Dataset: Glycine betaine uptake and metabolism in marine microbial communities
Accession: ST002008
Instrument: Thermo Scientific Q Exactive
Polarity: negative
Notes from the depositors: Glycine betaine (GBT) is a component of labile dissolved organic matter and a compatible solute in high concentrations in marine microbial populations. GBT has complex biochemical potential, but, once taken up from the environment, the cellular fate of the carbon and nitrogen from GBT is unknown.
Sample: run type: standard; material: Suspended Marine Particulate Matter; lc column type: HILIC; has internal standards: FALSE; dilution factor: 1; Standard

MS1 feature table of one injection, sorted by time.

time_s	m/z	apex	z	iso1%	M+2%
561	114.901	1.1e5	-	-	-
561	257.939	1.1e5	-	-	-
561	99.044	8.8e4	-	-	-
561	61.991	8.3e4	-	-	-
561	125.899	5.4e4	-	-	-
562	61.017	3.3e5	-	-	-
562	227.201	9.3e4	-	-	-
563	99.925	8.9e4	-	-	-
564	61.004	2.9e5	-	-	-
564	96.921	2.6e5	-	-	-
564	60.979	1.1e5	-	-	-
564	210.059	5.8e4	-	-	-
565	150.859	6.3e4	-	-	-
566	60.967	2.6e5	-	-	-
566	130.924	1.3e5	-	-	-
566	72.008	6.5e4	-	-	-
566	93.008	6.1e4	-	-	-
566	215.074	6.1e4	-	-	-
566	100.039	5.3e4	-	-	-
566	129.018	4.8e4	-	-	-
567	61.001	5.3e5	-	-	-
568	196.064	7.6e4	-	-	-
568	179.856	6.2e4	-	-	-
569	131.035	3.2e5	-	-	-
569	60.973	8.2e4	-	-	-
570	136.862	4.3e5	-	-	-
570	286.880	2.1e5	-	-	-
570	188.092	1.3e5	-	-	-
570	344.979	1.0e5	-	-	-
570	132.921	8.2e4	-	-	-
570	100.970	6.0e4	-	-	-
572	171.066	3.0e5	-	-	-
572	127.075	1.0e5	-	-	-
573	288.877	1.6e5	-	-	-
574	246.057	2.1e5	-	-	-
574	346.892	7.3e4	-	-	-
574	197.973	6.2e4	-	-	-
574	184.858	4.6e4	-	-	-
574	128.900	1.7e5	-	-	-
574	144.056	1.1e5	-	-	-
575	162.067	8.5e4	-	-	-
575	125.945	4.9e4	-	-	-
576	126.903	2.5e5	-	-	-
576	148.891	1.2e5	-	-	-
576	195.976	1.1e5	-	-	-
576	181.857	6.1e4	-	-	-
576	319.242	5.2e4	-	-	-
576	84.989	5.1e4	-	-	-
577	74.939	1.7e5	-	-	-
577	142.972	1.2e5	-	-	-
577	140.975	1.1e5	-	-	-
577	87.971	1.0e5	-	-	-
577	226.869	9.4e4	-	-	-
577	193.979	7.9e4	-	-	-
577	270.910	5.7e4	-	-	-
578	112.998	2.6e5	-	-	-
579	208.902	1.3e5	-	-	-
580	60.980	9.6e4	-	-	-
581	61.017	4.4e5	-	-	-
581	148.863	4.3e5	-	-	-
581	262.784	2.0e5	-	-	-
581	210.899	1.2e5	-	-	-
581	191.019	8.0e4	-	-	-
581	152.001	7.9e4	-	-	-
582	244.083	6.5e5	-	-	-
582	60.966	2.8e5	-	-	-
582	96.921	2.6e5	-	-	-
582	87.008	2.5e5	-	-	-
582	108.936	2.0e5	-	-	-
582	189.077	1.7e5	-	-	-
582	175.062	1.6e5	-	-	-
582	98.973	1.5e5	-	-	-
582	152.883	1.4e5	-	-	-
582	156.911	1.2e5	-	-	-
582	138.066	8.7e4	-	-	-
582	149.045	8.4e4	-	-	-
582	100.003	6.9e4	-	-	-
583	112.922	5.8e5	1	14	-
583	92.959	2.8e5	-	-	-
583	289.070	1.8e5	-	-	-
583	188.879	1.6e5	-	-	-
583	244.985	1.0e5	-	-	-
583	268.801	7.2e4	-	-	-
583	193.050	6.5e4	-	-	-
584	112.985	4.7e5	-	-	-
584	170.913	1.4e5	-	-	-
584	215.033	1.4e5	-	-	-
584	61.005	1.3e5	-	-	-
584	293.176	1.2e5	-	-	-
584	206.846	1.1e5	-	-	-
585	168.836	2.4e5	-	-	-
585	197.807	2.0e5	-	-	-
585	99.969	8.0e4	-	-	-
586	167.836	6.8e5	-	-	-
586	171.831	4.2e5	-	-	-
586	170.833	3.4e5	-	-	-
586	172.830	2.6e5	-	-	-
586	284.268	2.4e5	-	-	-
586	227.202	1.2e5	-	-	-
586	173.828	9.7e4	-	-	-
587	65.013	6.2e5	-	-	-
587	82.040	2.9e5	-	-	-
587	114.935	2.7e5	-	-	-
587	159.067	2.6e5	-	-	-
587	107.024	2.2e5	-	-	-
587	114.019	1.6e5	-	-	-
587	144.056	9.0e4	-	-	-
588	187.097	4.6e5	-	-	-
588	346.872	2.3e5	-	-	-
588	228.013	1.6e5	-	-	-
588	96.056	9.3e4	-	-	-
588	60.974	1.7e5	-	-	-
588	61.009	1.6e5	-	-	-
588	63.999	1.5e5	-	-	-
588	215.074	9.7e4	-	-	-
589	61.017	4.3e5	-	-	-
589	60.979	2.1e5	-	-	-
589	80.011	1.8e5	-	-	-
590	61.998	2.4e5	-	-	-
590	158.007	1.5e5	-	-	-
591	60.967	6.4e5	-	-	-
591	114.935	3.0e5	-	-	-
591	61.027	2.9e5	-	-	-
591	171.102	1.2e5	-	-	-
591	157.086	1.2e5	-	-	-
592	91.029	4.8e5	-	-	-
592	95.024	2.0e5	-	-	-
592	175.062	1.9e5	-	-	-
592	138.066	1.4e5	-	-	-
592	134.981	9.8e4	-	-	-
592	164.035	9.7e4	-	-	-
593	123.901	5.5e5	-	-	-
593	180.989	1.6e5	-	-	-
594	253.093	6.3e5	-	-	-
594	78.918	1.6e5	-	-	-
595	228.013	1.4e5	-	-	-
595	189.078	1.3e5	-	-	-
595	137.035	1.2e5	-	-	-
596	61.003	3.8e5	-	-	-
596	240.871	1.2e5	-	-	-
596	222.915	1.2e5	-	-	-
598	133.984	1.4e5	-	-	-
599	198.956	1.3e5	-	-	-
599	122.967	1.1e5	-	-	-
600	61.998	2.3e5	-	-	-
600	199.170	1.6e5	-	-	-
600	214.081	1.4e5	-	-	-
600	194.905	1.2e5	-	-	-
601	166.054	4.8e5	-	-	-
601	156.942	3.2e5	-	-	-
601	60.967	3.1e5	-	-	-
601	210.059	1.1e5	-	-	-
602	280.983	1.1e5	-	-	-
603	94.992	1.1e5	-	-	-
603	293.176	9.9e4	-	-	-
604	71.013	4.2e5	-	-	-
605	338.897	1.0e5	-	-	-
605	256.947	1.5e5	-	-	-
606	129.018	4.9e5	-	-	-
606	60.957	3.3e5	-	-	-
607	118.040	6.2e5	-	-	-
607	85.028	2.1e5	-	-	-
608	60.967	4.5e5	-	-	-
608	188.954	1.4e5	-	-	-
609	205.159	3.5e5	-	-	-
609	222.915	1.6e5	-	-	-
609	138.019	1.5e5	-	-	-
609	249.970	1.4e5	-	-	-
609	76.969	1.3e5	-	-	-
609	157.086	1.2e5	-	-	-
610	125.899	2.6e5	-	-	-
610	322.919	9.5e4	-	-	-
611	256.237	3.8e5	-	-	-
611	60.979	2.6e5	-	-	-
613	186.078	6.8e5	-	-	-
613	82.029	6.7e5	-	-	-
613	150.066	5.0e5	-	-	-
613	82.040	4.9e5	-	-	-
613	123.055	4.9e5	-	-	-
613	175.062	4.8e5	-	-	-
613	162.067	4.7e5	-	-	-
613	147.067	4.3e5	-	-	-
613	177.077	4.3e5	-	-	-
613	198.078	3.8e5	-	-	-
613	124.051	3.5e5	-	-	-
613	110.035	2.9e5	-	-	-
613	121.040	2.8e5	-	-	-
613	111.055	2.7e5	-	-	-
613	210.078	2.5e5	-	-	-
613	185.083	2.2e5	-	-	-
613	114.019	1.8e5	-	-	-
613	96.008	1.6e5	-	-	-
614	171.102	1.4e5	-	-	-
615	272.925	1.4e5	-	-	-
616	114.935	3.5e5	-	-	-
616	280.983	1.1e5	-	-	-
617	60.870	5.3e5	-	-	-
617	94.992	1.4e5	-	-	-
618	92.024	5.1e5	-	-	-
618	165.040	1.2e5	-	-	-
619	68.013	3.6e5	-	-	-
619	256.911	1.3e5	-	-	-
619	146.072	1.1e5	-	-	-
620	61.026	2.6e5	-	-	-
621	136.051	4.6e5	-	-	-
621	163.062	4.4e5	-	-	-
621	66.009	3.5e5	-	-	-
621	114.935	3.1e5	-	-	-
621	95.024	3.0e5	-	-	-
621	189.078	2.6e5	-	-	-
621	124.051	2.5e5	-	-	-
621	111.055	2.4e5	-	-	-
621	162.067	2.0e5	-	-	-
621	137.035	1.9e5	-	-	-
621	65.997	1.8e5	-	-	-
621	226.054	1.7e5	-	-	-
621	97.040	1.5e5	-	-	-
621	213.073	1.5e5	-	-	-
622	99.019	1.5e5	-	-	-
623	61.027	3.6e5	-	-	-
623	72.992	1.3e5	-	-	-
623	203.093	1.3e5	-	-	-
623	74.024	1.1e5	-	-	-
623	100.039	1.1e5	-	-	-
623	244.986	8.8e4	-	-	-
624	228.009	2.0e5	-	-	-
624	240.871	9.4e4	-	-	-
625	80.916	1.5e5	-	-	-
626	181.071	2.6e5	-	-	-
627	125.899	2.2e5	-	-	-
627	275.062	1.2e5	-	-	-
627	180.989	9.5e4	-	-	-
628	237.124	1.7e5	-	-	-
629	94.992	1.2e5	-	-	-
629	201.077	9.0e4	-	-	-
630	145.051	6.2e5	-	-	-
630	171.067	4.4e5	-	-	-
630	131.035	4.3e5	-	-	-
630	120.056	4.0e5	-	-	-
630	130.040	3.9e5	-	-	-
630	157.051	3.4e5	-	-	-
630	115.039	2.7e5	-	-	-
630	175.062	2.5e5	-	-	-
630	213.073	1.4e5	-	-	-
630	157.086	9.8e4	-	-	-
631	249.970	1.5e5	-	-	-
631	60.973	1.4e5	-	-	-
631	171.102	1.4e5	-	-	-
632	72.008	1.1e5	-	-	-
632	293.176	9.1e4	-	-	-
633	228.005	2.2e5	-	-	-
634	245.043	6.3e5	-	-	-
634	265.910	1.3e5	-	-	-
635	88.003	1.9e5	-	-	-
636	60.967	6.4e5	-	-	-
637	114.935	3.3e5	-	-	-
637	60.966	4.5e5	-	-	-
637	173.081	2.1e5	-	-	-
638	60.980	5.5e5	-	-	-
639	63.999	2.0e5	-	-	-
640	138.019	1.2e5	-	-	-
640	208.934	9.9e4	-	-	-
641	134.960	1.9e5	-	-	-
641	228.008	1.8e5	-	-	-
642	194.905	5.2e5	-	-	-
642	95.979	4.1e5	-	-	-
642	240.871	1.4e5	-	-	-
642	210.059	1.3e5	-	-	-
643	65.013	4.3e5	-	-	-
643	68.013	4.0e5	-	-	-
643	92.024	3.4e5	-	-	-
643	122.035	2.1e5	-	-	-
643	117.928	1.9e5	-	-	-
643	124.051	1.6e5	-	-	-
643	99.019	1.3e5	-	-	-
644	154.947	3.4e5	-	-	-
644	61.027	3.4e5	-	-	-
644	134.035	2.8e5	-	-	-
644	111.055	2.8e5	-	-	-
644	60.957	2.2e5	-	-	-
644	201.077	1.5e5	-	-	-
644	174.974	8.7e4	-	-	-
645	80.916	1.6e5	-	-	-
646	61.998	2.1e5	-	-	-
646	96.976	2.0e5	-	-	-
647	96.008	1.5e5	-	-	-
647	161.045	1.4e5	-	-	-
647	214.080	1.3e5	-	-	-
647	195.905	1.2e5	-	-	-
647	163.062	4.2e5	-	-	-
647	82.029	3.9e5	-	-	-
647	60.957	3.2e5	-	-	-
647	107.024	1.8e5	-	-	-
647	110.035	1.8e5	-	-	-
647	184.937	1.7e5	-	-	-
647	149.046	1.3e5	-	-	-
647	89.023	1.2e5	-	-	-
650	102.055	1.6e5	-	-	-
650	272.925	1.6e5	-	-	-
650	78.918	1.5e5	-	-	-
650	138.019	1.4e5	-	-	-
651	61.998	1.9e5	-	-	-
653	61.003	5.5e5	-	-	-
653	60.979	4.1e5	-	-	-
653	61.003	3.8e5	-	-	-
653	61.007	1.8e5	-	-	-
653	85.028	1.6e5	-	-	-
654	346.872	5.8e5	-	-	-
654	348.870	4.2e5	-	-	-
654	249.970	1.6e5	-	-	-
654	115.003	1.4e5	-	-	-
654	127.896	1.3e5	-	-	-
654	331.000	1.0e5	-	-	-
657	143.070	1.5e5	-	-	-
658	215.074	1.6e5	-	-	-
658	72.992	1.2e5	-	-	-
659	228.004	2.2e5	-	-	-
659	174.077	1.3e5	-	-	-
659	280.983	1.0e5	-	-	-
660	118.040	2.9e5	-	-	-
660	130.040	2.4e5	-	-	-
660	147.067	1.9e5	-	-	-
661	339.905	3.7e5	-	-	-
661	79.956	1.9e5	-	-	-
662	126.002	3.5e5	-	-	-
662	125.010	2.1e5	-	-	-
662	89.023	9.9e4	-	-	-
663	61.010	1.9e5	-	-	-
663	213.073	1.7e5	-	-	-
663	63.999	1.6e5	-	-	-
663	199.170	1.5e5	-	-	-
667	60.967	4.9e5	-	-	-
667	138.019	1.5e5	-	-	-
668	91.029	5.4e5	-	-	-
668	92.024	4.4e5	-	-	-
668	82.029	4.1e5	-	-	-
668	163.062	3.5e5	-	-	-
668	166.022	2.7e5	-	-	-
668	95.024	2.4e5	-	-	-
668	150.066	2.3e5	-	-	-
668	122.033	1.7e5	-	-	-
668	189.077	1.3e5	-	-	-
668	249.970	1.2e5	-	-	-
669	61.027	3.0e5	-	-	-
670	130.040	1.9e5	-	-	-
670	203.928	1.5e5	-	-	-
670	78.918	1.4e5	-	-	-
672	222.915	1.6e5	-	-	-
673	60.957	2.7e5	-	-	-
673	63.999	1.5e5	-	-	-
673	96.008	8.9e4	-	-	-
673	60.980	3.0e5	-	-	-
673	85.028	1.5e5	-	-	-
673	99.925	9.6e4	-	-	-
674	61.004	2.5e5	-	-	-
674	157.086	1.6e5	-	-	-
675	114.935	3.4e5	-	-	-
676	72.992	1.5e5	-	-	-
676	312.131	1.5e5	-	-	-
677	61.998	2.3e5	-	-	-
678	132.983	5.5e5	-	-	-
678	60.870	5.5e5	-	-	-
678	88.039	2.3e5	-	-	-
678	243.099	1.3e5	-	-	-
679	203.929	2.2e5	-	-	-
679	198.956	2.0e5	-	-	-
680	61.017	5.3e5	-	-	-
680	191.975	1.1e5	-	-	-
681	95.979	1.3e5	-	-	-
682	256.947	2.2e5	-	-	-
685	61.005	2.4e5	-	-	-
685	61.003	3.4e5	-	-	-
685	96.008	8.8e4	-	-	-
686	65.013	6.4e5	-	-	-
686	148.051	5.8e5	-	-	-
686	163.062	5.5e5	-	-	-
686	150.066	4.3e5	-	-	-
686	186.078	3.3e5	-	-	-
686	68.013	3.3e5	-	-	-
686	124.051	3.2e5	-	-	-
686	95.024	3.1e5	-	-	-
686	138.066	2.5e5	-	-	-
686	129.055	2.0e5	-	-	-
686	110.035	1.9e5	-	-	-
686	162.067	1.8e5	-	-	-
686	111.055	1.8e5	-	-	-
686	99.019	1.8e5	-	-	-
686	245.914	1.6e5	-	-	-
686	265.910	1.4e5	-	-	-
686	121.040	1.4e5	-	-	-
686	114.019	1.2e5	-	-	-
686	111.019	9.4e4	-	-	-
687	131.035	5.2e5	-	-	-
687	157.051	4.9e5	-	-	-
687	121.051	4.8e5	-	-	-
687	105.045	4.3e5	-	-	-
687	171.067	4.1e5	-	-	-
687	133.051	4.1e5	-	-	-
687	61.009	1.6e5	-	-	-
687	143.070	1.5e5	-	-	-
